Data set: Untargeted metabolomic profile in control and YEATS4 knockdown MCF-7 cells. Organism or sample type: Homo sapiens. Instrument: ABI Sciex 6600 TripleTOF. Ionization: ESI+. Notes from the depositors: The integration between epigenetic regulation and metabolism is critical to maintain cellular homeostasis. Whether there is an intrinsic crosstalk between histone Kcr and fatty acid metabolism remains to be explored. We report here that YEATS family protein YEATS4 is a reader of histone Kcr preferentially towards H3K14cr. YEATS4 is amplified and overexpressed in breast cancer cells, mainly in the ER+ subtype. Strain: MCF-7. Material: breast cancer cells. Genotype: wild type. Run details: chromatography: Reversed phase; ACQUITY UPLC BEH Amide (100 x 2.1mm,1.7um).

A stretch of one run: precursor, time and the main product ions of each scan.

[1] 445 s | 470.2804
84.084  1.00; 97.029  0.34; 110.064  0.34; 136.062  0.34; 208.071  0.56;
226.079  0.34; 238.074  0.60; 243.055  0.45; 386.114  0.65; 470.274  0.82

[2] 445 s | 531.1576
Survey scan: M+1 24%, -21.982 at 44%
49.003  0.05; 84.082  0.05; 86.096  0.05; 97.027  0.05; 116.880  0.05;
129.106  0.05; 136.064  0.10; 184.078  1.00; 330.090  0.10; 386.116  0.10

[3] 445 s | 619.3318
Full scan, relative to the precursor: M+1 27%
84.084  0.02; 129.106  0.03; 159.095  0.02; 184.085  0.02; 239.159  0.02;
385.239  0.04; 491.227  0.03; 514.279  0.05; 602.308  0.03; 619.333  1.00

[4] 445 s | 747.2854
63.047  0.03; 86.946  0.03; 91.931  0.03; 103.000  0.03; 111.102  0.03;
135.069  0.06; 177.077  0.03; 180.095  1.00; 444.053  0.18; 619.330  0.30

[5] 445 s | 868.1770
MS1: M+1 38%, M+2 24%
180.095  0.05; 243.127  0.05; 247.063  0.05; 257.045  0.05; 361.163  0.15;
410.040  0.15; 428.069  0.10; 747.425  0.15; 850.171  0.10; 868.164  1.00

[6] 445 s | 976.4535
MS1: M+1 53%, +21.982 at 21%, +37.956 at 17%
204.088  0.03; 206.767  0.03; 239.127  0.03; 261.114  0.03; 449.251  0.06;
528.204  0.06; 609.524  0.06; 814.421  0.06; 868.185  0.06; 976.458  1.00

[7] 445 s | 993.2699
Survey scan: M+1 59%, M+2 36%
216.885  0.06; 219.978  0.11; 242.974  0.06; 564.070  0.11; 646.189  0.17;
864.231  0.11; 972.804  0.11; 975.251  0.11; 976.449  0.28; 993.257  1.00

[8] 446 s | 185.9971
60.081  0.33; 70.069  0.67; 71.076  0.67; 84.993  0.33; 86.099  0.67;
88.082  0.33; 96.044  0.67; 98.923  0.33; 100.991  0.33; 127.007  1.00

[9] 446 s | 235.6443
42.034  0.02; 44.050  0.02; 56.051  0.05; 70.066  0.48; 72.083  0.79;
84.082  1.00; 85.086  0.02; 98.063  0.06; 129.106  0.28; 130.053  0.05

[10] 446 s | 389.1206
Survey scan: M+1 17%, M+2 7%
65.040  0.05; 70.067  0.05; 72.082  0.10; 81.048  0.05; 84.083  0.07;
122.075  0.48; 129.060  0.07; 152.055  1.00; 250.041  0.05; 268.048  0.12

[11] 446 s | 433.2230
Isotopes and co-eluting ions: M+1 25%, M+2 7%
102.059  0.09; 130.055  0.09; 152.062  0.09; 158.102  0.14; 175.126  0.39;
195.079  0.09; 304.174  0.25; 415.216  0.14; 416.196  0.14; 433.222  1.00

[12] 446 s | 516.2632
84.082  0.08; 112.000  0.08; 116.058  0.08; 118.025  0.08; 133.068  0.08;
136.059  0.08; 175.126  0.25; 383.219  0.17; 401.232  1.00; 516.257  1.00

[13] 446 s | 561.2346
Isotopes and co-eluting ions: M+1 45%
70.066  0.13; 129.106  0.26; 136.064  0.26; 184.104  0.26; 220.122  0.26;
232.864  0.26; 298.109  0.26; 318.140  1.00; 407.253  0.26; 516.273  0.26

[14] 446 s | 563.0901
70.063  1.00; 86.096  0.50; 110.073  0.50; 129.108  0.50; 209.100  1.00;
241.141  1.00; 443.080  1.00; 543.124  1.00; 549.862  1.00; 554.254  1.00

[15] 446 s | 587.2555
101.902  0.25; 110.073  0.25; 126.057  0.25; 138.065  0.50; 146.120  0.25;
186.087  0.50; 204.102  1.00; 316.946  0.50; 366.150  0.75; 464.823  0.50

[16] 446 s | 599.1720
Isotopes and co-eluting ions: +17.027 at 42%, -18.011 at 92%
101.923  0.50; 129.089  0.50; 144.163  0.50; 152.064  0.50; 174.092  0.50;
184.801  0.50; 274.052  1.00; 470.122  1.00; 520.035  1.00; 524.129  1.00

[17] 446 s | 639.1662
95.015  0.33; 123.049  0.33; 143.011  0.33; 146.848  0.33; 157.064  0.33;
182.844  0.33; 203.982  0.33; 221.103  0.67; 421.093  0.67; 577.153  1.00

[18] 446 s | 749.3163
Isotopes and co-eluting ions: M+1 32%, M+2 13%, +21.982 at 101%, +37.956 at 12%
138.056  0.12; 142.035  0.12; 167.193  0.12; 168.079  0.12; 180.093  0.12;
204.092  1.00; 366.158  0.79; 386.064  0.12; 528.210  0.77; 587.237  0.17

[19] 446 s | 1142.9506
74.104  0.12; 137.102  0.12; 168.076  0.49; 190.915  0.12; 204.096  0.24;
366.148  0.61; 528.227  0.49; 742.545  0.24; 795.074  0.24; 1142.943  1.00

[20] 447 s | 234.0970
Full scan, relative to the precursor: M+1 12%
56.049  0.05; 80.050  0.09; 83.040  0.06; 84.048  0.10; 106.034  0.03;
112.047  0.02; 123.061  1.00

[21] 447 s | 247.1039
56.050  0.04; 84.046  0.06; 119.036  0.04; 123.063  0.09; 136.067  1.00;
148.067  0.09; 230.071  0.04

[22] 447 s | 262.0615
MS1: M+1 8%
60.082  0.10; 71.074  0.07; 86.098  0.51; 136.066  0.15; 158.958  0.11;
161.967  0.05; 166.966  0.06; 184.973  1.00; 202.982  0.10; 262.058  0.08

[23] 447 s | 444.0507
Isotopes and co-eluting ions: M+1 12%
97.033  0.08; 123.061  0.11; 152.061  1.00; 225.096  0.03; 264.121  0.03

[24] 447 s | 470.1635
84.083  1.00; 130.052  0.13; 152.061  0.17; 179.056  0.33; 208.065  0.57;
238.080  0.22; 256.095  0.13; 311.081  0.13; 386.119  0.27; 434.144  0.13

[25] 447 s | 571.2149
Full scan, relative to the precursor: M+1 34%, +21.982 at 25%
70.066  0.03; 112.049  0.03; 208.063  0.05; 215.171  0.05; 238.076  0.05;
295.113  1.00; 386.122  0.05; 391.876  0.05; 470.277  0.10; 509.100  0.10

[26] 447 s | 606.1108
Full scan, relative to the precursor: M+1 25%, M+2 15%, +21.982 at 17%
152.061  1.00; 248.082  0.03; 295.110  0.04; 364.096  0.03; 444.056  0.60;
477.095  0.03; 544.097  0.04; 554.379  0.03; 588.106  0.03

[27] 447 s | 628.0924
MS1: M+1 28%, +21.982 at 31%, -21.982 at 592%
50.979  0.10; 71.073  0.21; 152.066  0.42; 174.049  0.97; 200.936  0.21;
277.059  0.21; 296.965  0.66; 314.977  0.42; 444.044  0.42; 466.026  1.00

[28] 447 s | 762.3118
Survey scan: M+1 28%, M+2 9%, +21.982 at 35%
126.058  0.12; 186.079  0.11; 204.096  0.52; 274.103  0.08; 291.128  0.06;
292.112  0.08; 309.141  1.00; 366.150  0.09; 471.192  0.10; 657.257  0.08

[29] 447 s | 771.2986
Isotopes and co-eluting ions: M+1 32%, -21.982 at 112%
70.069  0.16; 74.917  0.16; 86.107  0.16; 101.069  0.16; 126.060  0.16;
138.857  0.16; 147.913  0.16; 204.096  0.31; 309.141  1.00; 762.391  0.46

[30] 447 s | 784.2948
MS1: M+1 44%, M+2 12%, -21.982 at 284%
86.096  0.06; 199.874  0.03; 206.893  0.03; 226.075  0.03; 237.002  0.03;
417.194  0.06; 493.182  0.29; 651.171  0.06; 771.284  0.15; 784.288  1.00
